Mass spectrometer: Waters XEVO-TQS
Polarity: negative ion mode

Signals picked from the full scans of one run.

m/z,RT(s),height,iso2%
194.748,431,3.8e6,-
194.812,431,3.6e6,-
195.196,431,3.2e6,-
272.595,431,1.7e6,-
134.183,431,1.5e6,-
164.914,431,1.0e6,-
114.912,431,9.7e5,-
273.299,431,8.0e5,-
141.161,433,2.5e6,-
272.723,433,1.1e6,-
245.003,433,1.1e6,-
235.080,433,1.0e6,-
208.896,433,7.5e5,-
173.172,436,4.0e6,-
172.532,436,2.6e6,-
209.152,436,1.1e6,-
217.987,436,1.0e6,-
165.170,436,9.6e5,-
174.005,436,8.2e5,-
220.740,436,7.1e5,-
95.897,436,6.5e5,-
178.870,436,5.7e5,-
154.926,438,2.5e6,-
155.182,438,2.0e6,-
273.555,438,1.8e6,-
154.734,438,1.6e6,-
272.915,438,1.2e6,-
272.787,438,9.7e5,-
273.747,438,9.7e5,-
141.289,438,9.5e5,-
235.208,438,7.3e5,-
202.942,438,7.2e5,-
167.218,441,1.5e6,-
203.134,441,9.3e5,-
119.201,441,7.7e5,-
147.820,441,7.0e5,-
116.640,444,1.9e6,-
166.770,444,1.6e6,-
195.964,444,1.5e6,-
282.774,444,1.3e6,-
208.704,444,9.0e5,-
195.580,444,5.5e5,-
94.424,446,1.8e6,-
273.683,446,1.6e6,-
273.811,446,1.5e6,-
273.875,446,1.2e6,-
173.364,446,1.1e6,-
233.288,446,6.9e5,-
277.076,446,5.8e5,-
173.621,446,4.9e5,-
195.068,449,3.9e6,-
140.777,449,1.6e6,-
166.514,449,1.5e6,-
283.222,449,1.1e6,-
196.028,449,1.0e6,-
232.519,449,6.5e5,-
308.829,449,5.2e5,-
217.667,449,5.1e5,-
194.555,452,2.9e6,-
106.013,452,2.7e6,-
166.642,452,2.5e6,-
195.260,452,2.3e6,-
105.756,452,2.1e6,-
232.903,452,1.3e6,-
283.286,452,1.0e6,-
273.107,452,6.7e5,-
149.996,452,5.2e5,-
156.079,452,3.8e5,-
195.772,454,1.5e6,-
196.604,454,1.3e6,-
209.024,454,8.7e5,-
217.859,454,6.3e5,-
195.132,457,2.6e6,-
197.244,457,1.4e6,-
140.585,457,1.1e6,-
274.067,457,1.1e6,-
195.516,457,8.7e5,-
193.211,457,7.3e5,-
94.552,460,2.8e6,-
305.116,460,1.1e6,-
254.798,460,6.0e5,-
146.987,460,5.6e5,-
195.004,462,3.5e6,-
175.029,462,1.7e6,-
167.154,462,1.2e6,-
175.221,462,9.6e5,-
173.877,462,6.6e5,-
221.252,462,6.5e5,-
232.583,462,5.5e5,-
193.147,465,2.0e6,-
166.706,465,1.3e6,-
258.959,465,1.2e6,-
118.881,465,1.0e6,-
197.885,465,8.9e5,-
108.766,465,6.6e5,-
304.604,465,6.6e5,-
222.980,465,6.1e5,-
234.760,465,5.0e5,-
141.097,467,2.6e6,-
116.961,467,2.3e6,-
259.023,467,1.6e6,-
277.140,467,1.5e6,-
106.269,467,1.0e6,-
209.152,467,9.7e5,-
255.374,467,9.4e5,-
196.092,467,5.2e5,-
156.911,467,3.8e5,-
232.711,470,1.4e6,-
122.211,470,1.1e6,-
336.996,470,9.4e5,-
195.388,470,7.8e5,-
140.521,470,7.3e5,-
172.532,473,2.2e6,-
174.197,473,9.5e5,-
141.353,473,9.2e5,-
96.793,473,8.9e5,-
273.363,473,8.5e5,-
336.676,473,7.0e5,-
274.836,473,6.9e5,-
273.619,473,6.1e5,-
172.468,475,1.6e6,-
208.896,475,1.5e6,-
154.734,475,1.5e6,-
179.126,475,1.4e6,-
66.125,475,1.2e6,-
196.220,475,9.9e5,-
173.941,475,9.2e5,-
201.022,475,8.0e5,-
98.906,475,7.6e5,-
195.836,475,7.4e5,-
96.857,475,7.4e5,-
61.835,475,5.4e5,-
274.196,475,5.0e5,-
106.141,478,2.7e6,-
106.205,478,2.4e6,-
106.013,478,2.2e6,-
105.884,478,1.8e6,-
105.692,478,1.6e6,-
105.820,478,1.6e6,-
156.847,478,1.3e6,-
386.864,478,1.1e6,-
155.246,478,9.8e5,-
165.042,478,7.9e5,-
118.753,478,6.6e5,-
173.428,478,5.4e5,-
95.192,481,2.8e6,-
116.769,481,2.3e6,-
337.188,481,1.1e6,-
174.517,481,8.8e5,-
121.954,481,6.6e5,-
119.073,483,1.0e6,-
122.275,483,9.6e5,-
118.689,483,9.0e5,-
140.649,486,1.5e6,-
273.555,486,9.7e5,-
155.310,486,8.2e5,-
121.890,486,8.1e5,-
160.944,486,7.4e5,-
166.578,489,8.2e5,-
232.455,489,7.7e5,-
158.639,489,5.5e5,-
174.645,491,1.0e6,-
255.054,494,1.5e6,-
195.708,494,1.3e6,-
117.281,494,1.2e6,-
193.083,494,1.2e6,-
167.218,494,1.1e6,-
336.740,494,8.8e5,-
97.049,494,8.0e5,-
163.185,494,7.5e5,-
255.118,494,7.1e5,-
259.023,494,6.6e5,-
195.772,496,1.5e6,-
255.502,496,1.4e6,-
122.018,496,1.4e6,-
197.180,496,1.3e6,-
137.000,496,9.1e5,-
197.308,496,8.9e5,-
210.561,496,8.6e5,-
408.629,496,5.9e5,-
336.932,496,5.7e5,-
211.201,496,5.5e5,-
216.386,496,4.7e5,-
94.424,496,4.6e5,-
116.897,499,3.7e6,-
95.064,499,2.7e6,-
233.160,499,1.5e6,-
196.860,499,1.2e6,-
232.391,499,1.1e6,-
208.576,499,1.1e6,-
167.346,499,8.1e5,-
194.748,502,2.9e6,-
194.684,502,2.7e6,-
217.283,502,2.2e6,-
116.833,502,1.9e6,-
209.088,502,8.2e5,-
173.493,502,7.4e5,-
292.825,502,6.9e5,-
202.814,502,6.1e5,-
248.972,502,4.5e5,-
